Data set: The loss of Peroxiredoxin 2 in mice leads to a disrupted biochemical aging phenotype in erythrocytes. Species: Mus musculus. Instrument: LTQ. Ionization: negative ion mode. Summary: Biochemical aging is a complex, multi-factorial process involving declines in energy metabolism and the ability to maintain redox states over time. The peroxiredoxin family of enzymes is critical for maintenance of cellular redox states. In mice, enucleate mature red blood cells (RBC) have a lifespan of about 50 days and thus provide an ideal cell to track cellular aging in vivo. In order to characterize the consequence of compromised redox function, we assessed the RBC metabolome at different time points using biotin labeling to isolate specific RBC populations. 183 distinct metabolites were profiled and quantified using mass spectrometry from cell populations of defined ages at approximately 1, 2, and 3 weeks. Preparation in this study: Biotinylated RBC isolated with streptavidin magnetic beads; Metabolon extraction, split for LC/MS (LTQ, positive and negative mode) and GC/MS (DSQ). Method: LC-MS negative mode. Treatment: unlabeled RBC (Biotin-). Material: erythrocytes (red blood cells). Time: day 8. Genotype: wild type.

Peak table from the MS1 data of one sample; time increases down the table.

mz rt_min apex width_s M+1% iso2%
294.9 0.12 1.3e3 8 - -
314.9 0.13 1.3e3 9 - -
316.1 0.26 1.4e3 2 - -
363.3 0.27 1.3e3 8 - -
244.6 0.30 1.8e3 6 - -
316.9 0.36 1.4e3 4 - -
244.8 0.36 1.8e3 9 - -
120.3 0.41 3.1e3 24 - -
222.9 0.41 3.0e3 5 - -
245.0 0.43 1.5e3 5 - -
282.4 0.46 1.3e3 11 - -
195.0 0.48 6.0e3 8 - -
295.0 0.49 1.3e3 6 - -
235.1 0.50 1.5e3 3 - -
222.2 0.51 1.3e3 11 - -
194.3 0.52 2.2e3 5 - -
324.8 0.53 2.0e3 3 33 -
286.9 0.54 3.1e3 3 - -
552.9 0.54 2.4e3 2 - -
325.0 0.54 2.0e3 5 34 -
604.8 0.55 2.5e3 2 - -
805.2 0.55 1.7e3 2 30 -
339.0 0.56 1.3e4 4 - -
380.1 0.56 2.8e3 4 - -
154.1 0.56 2.6e3 7 - -
422.1 0.56 5.5e3 3 - -
456.7 0.56 4.0e3 3 15 -
450.2 0.56 2.7e3 6 - -
309.0 0.56 2.5e3 4 - -
450.8 0.57 7.8e3 2 - -
376.9 0.57 4.4e3 2 - -
522.1 0.57 3.7e3 4 - -
463.9 0.57 3.3e3 3 - -
285.1 0.57 2.9e3 4 - -
210.4 0.57 2.2e3 2 - -
483.0 0.57 2.2e3 3 - -
156.2 0.57 1.9e3 7 - -
261.2 0.58 6.0e3 3 - -
247.1 0.58 3.7e3 4 - -
579.2 0.58 2.2e3 2 - -
